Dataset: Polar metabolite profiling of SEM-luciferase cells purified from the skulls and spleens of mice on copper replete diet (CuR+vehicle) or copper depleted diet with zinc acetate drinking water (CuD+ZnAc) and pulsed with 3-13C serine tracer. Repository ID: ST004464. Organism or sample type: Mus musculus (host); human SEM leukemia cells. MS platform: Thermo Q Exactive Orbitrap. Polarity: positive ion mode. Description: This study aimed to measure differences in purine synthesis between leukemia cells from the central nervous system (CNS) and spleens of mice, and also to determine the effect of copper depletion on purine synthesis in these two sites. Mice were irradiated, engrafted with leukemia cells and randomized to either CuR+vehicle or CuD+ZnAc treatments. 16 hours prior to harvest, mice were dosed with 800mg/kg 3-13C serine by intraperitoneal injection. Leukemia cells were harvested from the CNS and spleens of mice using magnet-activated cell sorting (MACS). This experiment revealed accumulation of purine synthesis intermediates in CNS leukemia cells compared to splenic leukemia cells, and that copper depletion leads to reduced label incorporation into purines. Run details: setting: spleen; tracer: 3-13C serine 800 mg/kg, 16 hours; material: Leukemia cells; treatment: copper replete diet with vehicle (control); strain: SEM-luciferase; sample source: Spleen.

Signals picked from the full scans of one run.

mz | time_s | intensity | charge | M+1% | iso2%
386.307 | 71 | 9.2e4 | - | - | -
272.178 | 71 | 9.1e4 | - | - | -
213.097 | 71 | 8.1e4 | - | - | -
296.247 | 72 | 1.2e5 | - | - | -
504.330 | 74 | 2.0e5 | - | - | -
517.322 | 74 | 1.9e5 | - | - | -
150.102 | 74 | 1.7e5 | - | - | -
193.108 | 74 | 1.4e5 | - | - | -
282.269 | 74 | 1.2e5 | - | - | -
123.066 | 74 | 1.0e5 | - | - | -
269.099 | 74 | 1.0e5 | - | - | -
374.344 | 74 | 1.0e5 | - | - | -
180.174 | 74 | 9.7e4 | - | - | -
190.107 | 74 | 9.4e4 | - | - | -
155.092 | 74 | 9.4e4 | - | - | -
766.501 | 74 | 9.4e4 | - | - | -
168.112 | 74 | 9.0e4 | - | - | -
711.488 | 74 | 8.6e4 | - | - | -
334.281 | 74 | 8.4e4 | - | - | -
126.054 | 74 | 8.1e4 | - | - | -
174.112 | 74 | 7.4e4 | - | - | -
230.135 | 75 | 1.2e5 | - | - | -
156.076 | 75 | 1.0e5 | - | - | -
129.065 | 75 | 9.3e4 | - | - | -
284.187 | 75 | 9.0e4 | - | - | -
328.162 | 76 | 8.4e4 | - | - | -
326.364 | 77 | 2.5e5 | - | - | -
152.106 | 77 | 1.1e5 | - | - | -
651.438 | 77 | 9.6e4 | - | - | -
372.219 | 77 | 8.1e4 | - | - | -
460.393 | 77 | 7.7e4 | - | - | -
472.334 | 77 | 7.6e4 | - | - | -
238.175 | 78 | 1.1e5 | - | - | -
86.060 | 78 | 1.0e5 | - | - | -
278.111 | 78 | 1.0e5 | - | - | -
256.148 | 78 | 8.7e4 | - | - | -
100.075 | 78 | 7.7e4 | - | - | -
460.243 | 79 | 8.8e4 | - | - | -
571.427 | 79 | 8.8e4 | - | - | -
301.129 | 81 | 1.5e5 | - | - | -
216.156 | 81 | 1.1e5 | - | - | -
680.401 | 81 | 1.0e5 | - | - | -
283.180 | 81 | 9.7e4 | - | - | -
150.112 | 81 | 9.4e4 | - | - | -
298.116 | 81 | 9.1e4 | - | - | -
313.106 | 81 | 7.6e4 | - | - | -
216.976 | 81 | 6.9e4 | - | - | -
285.196 | 81 | 6.7e4 | - | - | -
258.199 | 82 | 1.1e5 | - | - | -
340.866 | 82 | 9.9e4 | - | - | -
172.140 | 82 | 8.4e4 | - | - | -
210.111 | 82 | 8.0e4 | - | - | -
368.148 | 84 | 1.0e5 | - | - | -
179.125 | 84 | 7.7e4 | - | - | -
250.172 | 85 | 4.4e5 | - | - | -
429.363 | 85 | 1.5e5 | - | - | -
95.060 | 85 | 1.0e5 | - | - | -
230.243 | 85 | 1.0e5 | - | - | -
275.223 | 85 | 9.2e4 | - | - | -
234.181 | 85 | 7.4e4 | - | - | -
298.335 | 86 | 2.4e5 | - | - | -
385.159 | 86 | 1.9e5 | - | - | -
376.299 | 86 | 1.1e5 | - | - | -
252.153 | 86 | 7.5e4 | - | - | -
386.143 | 88 | 1.1e5 | - | - | -
286.088 | 88 | 1.0e5 | - | - | -
433.306 | 88 | 9.6e4 | - | - | -
240.176 | 88 | 8.9e4 | - | - | -
173.164 | 88 | 8.5e4 | - | - | -
168.065 | 88 | 8.4e4 | - | - | -
147.091 | 89 | 1.4e5 | - | - | -
87.055 | 89 | 1.1e5 | - | - | -
179.092 | 90 | 2.3e5 | - | - | -
175.097 | 90 | 2.0e5 | - | - | -
193.108 | 90 | 1.9e5 | - | - | -
155.092 | 90 | 1.8e5 | - | - | -
202.108 | 90 | 1.6e5 | - | - | -
148.086 | 90 | 1.6e5 | - | - | -
117.065 | 90 | 1.6e5 | - | - | -
168.112 | 90 | 1.5e5 | - | - | -
123.066 | 90 | 1.4e5 | - | - | -
256.169 | 90 | 1.3e5 | - | - | -
143.081 | 90 | 1.2e5 | - | - | -
170.092 | 90 | 1.1e5 | - | - | -
115.050 | 90 | 9.4e4 | - | - | -
600.433 | 90 | 8.9e4 | - | - | -
234.072 | 91 | 2.0e5 | - | - | -
99.055 | 91 | 1.1e5 | - | - | -
131.085 | 91 | 1.0e5 | - | - | -
215.180 | 91 | 9.9e4 | - | - | -
283.181 | 91 | 9.3e4 | - | - | -
648.485 | 91 | 8.5e4 | - | - | -
357.130 | 92 | 2.5e5 | - | - | -
408.286 | 92 | 2.3e5 | - | - | -
458.281 | 92 | 1.7e5 | - | - | -
270.308 | 92 | 1.6e5 | - | - | -
502.213 | 92 | 1.3e5 | - | - | -
527.401 | 92 | 1.2e5 | - | - | -
156.990 | 92 | 1.1e5 | - | - | -
326.291 | 92 | 1.1e5 | - | - | -
163.075 | 92 | 1.0e5 | - | - | -
222.146 | 92 | 9.6e4 | - | - | -
164.143 | 92 | 9.2e4 | - | - | -
411.133 | 92 | 9.2e4 | - | - | -
392.294 | 92 | 8.5e4 | - | - | -
133.079 | 93 | 1.2e5 | - | - | -
272.214 | 93 | 1.1e5 | - | - | -
522.218 | 93 | 1.1e5 | - | - | -
183.137 | 93 | 1.1e5 | - | - | -
196.132 | 93 | 9.7e4 | - | - | -
188.127 | 93 | 8.3e4 | - | - | -
371.143 | 95 | 3.2e5 | - | - | -
78.955 | 95 | 1.4e5 | - | - | -
333.320 | 95 | 1.1e5 | - | - | -
439.357 | 96 | 1.2e5 | - | - | -
162.091 | 96 | 1.1e5 | - | - | -
377.307 | 96 | 1.1e5 | - | - | -
368.406 | 96 | 1.1e5 | - | - | -
435.194 | 97 | 1.7e5 | - | - | -
280.091 | 97 | 9.0e4 | - | - | -
518.223 | 98 | 1.5e5 | - | - | -
411.355 | 99 | 1.6e5 | - | - | -
314.330 | 99 | 1.0e5 | - | - | -
810.494 | 100 | 3.5e5 | 1 | 51 | -
675.642 | 100 | 3.1e5 | - | - | -
834.495 | 100 | 2.4e5 | - | - | -
605.515 | 100 | 1.7e5 | - | - | -
300.205 | 100 | 1.4e5 | - | - | -
771.482 | 100 | 1.4e5 | - | - | -
863.534 | 102 | 2.2e5 | - | - | -
858.496 | 102 | 2.0e5 | - | - | -
591.369 | 102 | 1.5e5 | - | - | -
840.543 | 103 | 5.2e5 | 1 | 54 | -
902.547 | 103 | 4.3e5 | 1 | 48 | -
603.500 | 103 | 3.9e5 | 1 | 48 | -
885.518 | 103 | 2.9e5 | - | - | -
878.544 | 103 | 2.9e5 | - | - | -
577.485 | 103 | 2.8e5 | - | - | -
869.343 | 103 | 2.7e5 | 1 | 87 | -
125.082 | 103 | 2.6e5 | - | - | -
943.395 | 103 | 2.5e5 | 1 | 82 | -
762.497 | 103 | 1.9e5 | - | - | -
793.525 | 104 | 5.4e5 | 1 | 65 | -
902.366 | 104 | 5.2e5 | 1 | 53 | -
780.558 | 104 | 4.3e5 | - | - | -
654.297 | 104 | 3.9e5 | - | - | -
778.541 | 104 | 3.5e5 | - | - | -
695.325 | 104 | 3.3e5 | - | - | -
930.398 | 104 | 3.3e5 | 1 | 65 | -
748.494 | 104 | 3.3e5 | - | - | -
882.574 | 104 | 3.1e5 | - | - | -
815.533 | 104 | 3.1e5 | - | - | -
886.374 | 104 | 3.0e5 | 1 | 77 | -
914.403 | 104 | 2.8e5 | 1 | 65 | -
885.339 | 104 | 2.6e5 | - | - | -
719.311 | 104 | 2.1e5 | - | - | -
927.399 | 104 | 2.0e5 | - | - | -
89.841 | 104 | 1.7e5 | - | - | -
796.552 | 105 | 4.6e5 | 1 | 52 | -
776.526 | 105 | 3.9e5 | 1 | 57 | -
533.317 | 105 | 2.2e5 | - | - | -
674.254 | 105 | 2.0e5 | - | - | -
804.520 | 106 | 5.7e5 | 1 | 48 | -
858.570 | 106 | 5.3e5 | 1 | 63 | -
856.553 | 106 | 5.1e5 | - | - | -
87.175 | 106 | 4.8e5 | - | - | -
84.285 | 106 | 4.5e5 | - | - | -
718.541 | 106 | 4.5e5 | - | - | -
736.543 | 106 | 4.5e5 | - | - | -
748.584 | 106 | 4.4e5 | - | - | -
90.066 | 106 | 4.2e5 | - | - | -
766.539 | 106 | 3.7e5 | 1 | 60 | -
774.510 | 106 | 3.5e5 | - | - | -
541.083 | 106 | 3.4e5 | - | - | -
682.330 | 106 | 3.1e5 | - | - | -
84.620 | 106 | 3.0e5 | - | - | -
87.511 | 106 | 3.0e5 | - | - | -
87.174 | 106 | 2.9e5 | - | - | -
798.565 | 106 | 2.7e5 | - | - | -
775.572 | 106 | 2.6e5 | - | - | -
89.842 | 106 | 2.6e5 | - | - | -
773.556 | 106 | 2.6e5 | - | - | -
87.509 | 106 | 2.5e5 | - | - | -
84.618 | 106 | 2.4e5 | - | - | -
87.287 | 106 | 2.3e5 | - | - | -
90.177 | 106 | 2.2e5 | - | - | -
828.520 | 106 | 2.1e5 | - | - | -
818.572 | 106 | 2.0e5 | - | - | -
520.321 | 106 | 2.0e5 | - | - | -
719.508 | 106 | 1.9e5 | - | - | -
84.395 | 106 | 1.7e5 | - | - | -
90.176 | 106 | 1.7e5 | - | - | -
658.475 | 106 | 1.5e5 | - | - | -
86.951 | 107 | 5.0e5 | - | - | -
87.398 | 107 | 4.3e5 | - | - | -
84.507 | 107 | 4.3e5 | - | - | -
332.317 | 107 | 4.3e5 | - | - | -
184.072 | 107 | 4.2e5 | - | - | -
86.950 | 107 | 4.2e5 | - | - | -
84.283 | 107 | 3.4e5 | - | - | -
90.064 | 107 | 2.9e5 | - | - | -
781.562 | 107 | 2.8e5 | - | - | -
87.063 | 107 | 2.6e5 | - | - | -
84.396 | 107 | 2.4e5 | - | - | -
700.495 | 107 | 2.2e5 | - | - | -
87.061 | 107 | 2.1e5 | - | - | -
800.583 | 107 | 1.9e5 | - | - | -
87.623 | 107 | 1.7e5 | - | - | -
136.086 | 109 | 4.3e5 | - | - | -
154.097 | 109 | 3.6e5 | - | - | -
165.113 | 109 | 3.3e5 | - | - | -
844.623 | 109 | 2.6e5 | - | - | -
772.552 | 110 | 5.7e5 | - | - | -
299.150 | 110 | 4.9e5 | - | - | -
483.034 | 110 | 4.3e5 | - | - | -
538.485 | 110 | 3.9e5 | - | - | -
778.447 | 110 | 3.5e5 | - | - | -
358.278 | 110 | 3.3e5 | - | - | -
771.537 | 110 | 2.9e5 | - | - | -
357.198 | 110 | 2.6e5 | - | - | -
466.146 | 110 | 2.3e5 | - | - | -
840.592 | 110 | 2.3e5 | - | - | -
820.589 | 110 | 2.3e5 | - | - | -
370.203 | 110 | 1.8e5 | - | - | -
333.153 | 111 | 3.7e5 | - | - | -
255.116 | 111 | 3.5e5 | - | - | -
209.115 | 111 | 3.1e5 | - | - | -
818.607 | 111 | 2.9e5 | - | - | -
842.608 | 112 | 2.1e5 | - | - | -
734.420 | 113 | 4.7e5 | 1 | 44 | -
528.377 | 113 | 4.6e5 | - | - | -
350.310 | 113 | 4.4e5 | - | - | -
728.525 | 113 | 4.1e5 | - | - | -
295.179 | 113 | 3.8e5 | - | - | -
443.279 | 113 | 3.7e5 | - | - | -
343.171 | 113 | 3.3e5 | - | - | -
368.245 | 113 | 3.2e5 | - | - | -
314.257 | 113 | 3.1e5 | - | - | -
406.978 | 113 | 3.1e5 | - | - | -
384.291 | 113 | 3.0e5 | - | - | -
392.234 | 113 | 2.8e5 | - | - | -
317.158 | 113 | 2.5e5 | - | - | -
701.525 | 113 | 2.1e5 | - | - | -
74.060 | 113 | 2.0e5 | - | - | -
484.919 | 114 | 5.0e5 | - | - | -
811.637 | 114 | 4.8e5 | - | - | -
81.044 | 114 | 4.8e5 | - | - | -
774.567 | 114 | 4.7e5 | - | - | -
501.085 | 114 | 4.6e5 | - | - | -
862.597 | 114 | 4.5e5 | - | - | -
453.342 | 114 | 4.4e5 | - | - | -
557.162 | 114 | 4.0e5 | - | - | -
721.560 | 114 | 4.0e5 | - | - | -
765.493 | 114 | 3.5e5 | - | - | -
498.070 | 114 | 3.4e5 | - | - | -
237.108 | 114 | 3.3e5 | - | - | -
754.536 | 114 | 3.3e5 | - | - | -
700.539 | 114 | 3.2e5 | - | - | -
731.572 | 114 | 2.8e5 | - | - | -
512.382 | 114 | 2.8e5 | - | - | -
297.231 | 114 | 2.7e5 | - | - | -
616.429 | 114 | 2.6e5 | - | - | -
219.054 | 114 | 2.0e5 | - | - | -
549.943 | 115 | 4.6e5 | - | - | -
716.489 | 115 | 3.6e5 | - | - | -
866.012 | 115 | 3.4e5 | - | - | -
306.114 | 117 | 3.8e5 | - | - | -
277.191 | 117 | 3.5e5 | - | - | -
790.501 | 117 | 3.4e5 | - | - | -
370.313 | 117 | 3.3e5 | - | - | -
221.114 | 117 | 2.8e5 | - | - | -
556.408 | 117 | 2.6e5 | - | - | -
304.288 | 118 | 4.4e5 | - | - | -
293.186 | 118 | 4.0e5 | - | - | -
424.341 | 118 | 3.9e5 | - | - | -
293.165 | 118 | 3.7e5 | - | - | -
153.113 | 118 | 3.6e5 | - | - | -
354.268 | 118 | 3.3e5 | - | - | -
894.948 | 118 | 3.2e5 | - | - | -
426.247 | 118 | 3.0e5 | - | - | -
72.080 | 118 | 2.5e5 | - | - | -
614.449 | 118 | 2.5e5 | - | - | -
478.935 | 119 | 5.4e5 | - | - | -
379.276 | 119 | 3.8e5 | - | - | -
628.850 | 119 | 3.7e5 | - | - | -
429.264 | 119 | 3.6e5 | - | - | -
254.205 | 119 | 3.5e5 | - | - | -
467.272 | 119 | 3.5e5 | - | - | -
471.043 | 119 | 3.4e5 | - | - | -
300.205 | 119 | 3.2e5 | - | - | -
473.054 | 119 | 3.1e5 | - | - | -
356.263 | 119 | 2.5e5 | - | - | -
240.191 | 119 | 2.4e5 | - | - | -
368.297 | 120 | 4.8e5 | - | - | -
784.459 | 120 | 4.6e5 | - | - | -
322.281 | 120 | 4.3e5 | - | - | -
303.220 | 120 | 4.3e5 | - | - | -
272.214 | 120 | 4.2e5 | - | - | -
445.220 | 120 | 4.2e5 | - | - | -
355.204 | 120 | 4.0e5 | - | - | -
468.360 | 120 | 3.8e5 | - | - | -
445.262 | 120 | 3.7e5 | - | - | -
384.277 | 120 | 3.5e5 | - | - | -
473.235 | 120 | 3.3e5 | - | - | -
335.265 | 120 | 3.2e5 | - | - | -
305.257 | 120 | 3.2e5 | - | - | -
195.137 | 120 | 3.1e5 | - | - | -
432.225 | 120 | 2.8e5 | - | - | -
278.085 | 120 | 2.8e5 | - | - | -
368.261 | 120 | 2.3e5 | - | - | -
255.153 | 120 | 2.3e5 | - | - | -
606.335 | 121 | 5.7e5 | 2 | 58 | -
305.236 | 121 | 5.6e5 | - | - | -
355.997 | 121 | 5.3e5 | - | - | -
288.243 | 121 | 5.2e5 | - | - | -
350.289 | 121 | 5.2e5 | - | - | -
330.250 | 121 | 5.1e5 | - | - | -
380.318 | 121 | 5.1e5 | - | - | -
780.427 | 121 | 5.1e5 | - | - | -
388.193 | 121 | 5.1e5 | - | - | -
322.245 | 121 | 4.7e5 | - | - | -
328.991 | 121 | 4.7e5 | - | - | -
540.296 | 121 | 4.6e5 | - | - | -
399.726 | 121 | 4.4e5 | - | - | -
518.285 | 121 | 4.3e5 | - | - | -
443.247 | 121 | 4.2e5 | - | - | -
269.203 | 121 | 4.2e5 | - | - | -
313.131 | 121 | 4.1e5 | - | - | -
258.199 | 121 | 4.1e5 | - | - | -
650.863 | 121 | 4.0e5 | - | - | -
672.374 | 121 | 4.0e5 | 2 | 75 | -
294.216 | 121 | 3.8e5 | - | - | -
335.208 | 121 | 3.8e5 | - | - | -
415.189 | 121 | 3.7e5 | - | - | -
378.968 | 121 | 3.6e5 | - | - | -
572.402 | 121 | 3.4e5 | - | - | -
632.351 | 121 | 3.2e5 | - | - | -
387.173 | 121 | 3.1e5 | - | - | -
461.332 | 121 | 3.1e5 | - | - | -
286.228 | 121 | 3.0e5 | - | - | -
824.453 | 121 | 2.8e5 | - | - | -
109.101 | 121 | 2.8e5 | - | - | -
344.227 | 121 | 2.8e5 | - | - | -
241.175 | 121 | 2.6e5 | - | - | -
191.142 | 121 | 2.5e5 | - | - | -
346.242 | 121 | 2.5e5 | - | - | -
506.381 | 121 | 2.5e5 | - | - | -
267.187 | 121 | 2.5e5 | - | - | -
191.106 | 121 | 2.5e5 | - | - | -
354.247 | 121 | 2.4e5 | - | - | -
489.331 | 121 | 2.4e5 | - | - | -
372.219 | 121 | 2.3e5 | - | - | -
326.994 | 122 | 5.0e5 | - | - | -
584.322 | 122 | 4.8e5 | 2 | 78 | -
470.940 | 122 | 3.9e5 | - | - | -
382.276 | 122 | 3.9e5 | - | - | -
237.180 | 122 | 3.8e5 | - | - | -
426.333 | 122 | 3.3e5 | - | - | -
465.256 | 122 | 3.1e5 | - | - | -
247.221 | 122 | 2.8e5 | - | - | -
227.161 | 122 | 2.8e5 | - | - | -
386.213 | 123 | 4.3e5 | - | - | -
517.088 | 123 | 3.9e5 | - | - | -
180.174 | 123 | 3.9e5 | - | - | -
337.090 | 123 | 2.8e5 | - | - | -
316.198 | 123 | 2.8e5 | - | - | -
697.407 | 125 | 5.7e5 | - | - | -
650.361 | 125 | 5.5e5 | - | - | -
562.310 | 125 | 5.5e5 | 2 | 73 | -
208.168 | 125 | 4.5e5 | - | - | -
286.192 | 125 | 4.3e5 | - | - | -
290.242 | 125 | 3.7e5 | - | - | -
522.322 | 125 | 3.7e5 | - | - | -
588.324 | 125 | 3.7e5 | - | - | -
460.242 | 125 | 3.3e5 | - | - | -
741.434 | 125 | 3.2e5 | - | - | -
481.020 | 125 | 3.2e5 | - | - | -
274.249 | 125 | 3.2e5 | - | - | -
269.131 | 125 | 3.1e5 | - | - | -
326.240 | 125 | 3.1e5 | - | - | -
377.716 | 125 | 3.0e5 | - | - | -
628.349 | 126 | 5.7e5 | - | - | -
401.741 | 126 | 4.3e5 | - | - | -
191.163 | 126 | 3.7e5 | - | - | -
314.184 | 126 | 3.2e5 | - | - | -
496.274 | 126 | 2.8e5 | - | - | -
340.195 | 126 | 2.6e5 | - | - | -
461.181 | 127 | 2.6e5 | - | - | -
295.200 | 128 | 5.7e5 | - | - | -
136.086 | 128 | 5.3e5 | - | - | -
154.097 | 128 | 5.1e5 | - | - | -
236.043 | 128 | 5.1e5 | - | - | -
275.223 | 128 | 4.3e5 | - | - | -
166.097 | 128 | 4.2e5 | - | - | -
179.092 | 128 | 4.0e5 | - | - | -
175.097 | 128 | 3.6e5 | - | - | -
296.232 | 128 | 3.6e5 | - | - | -
211.095 | 128 | 3.4e5 | - | - | -
371.307 | 128 | 3.3e5 | - | - | -
110.071 | 128 | 3.3e5 | - | - | -
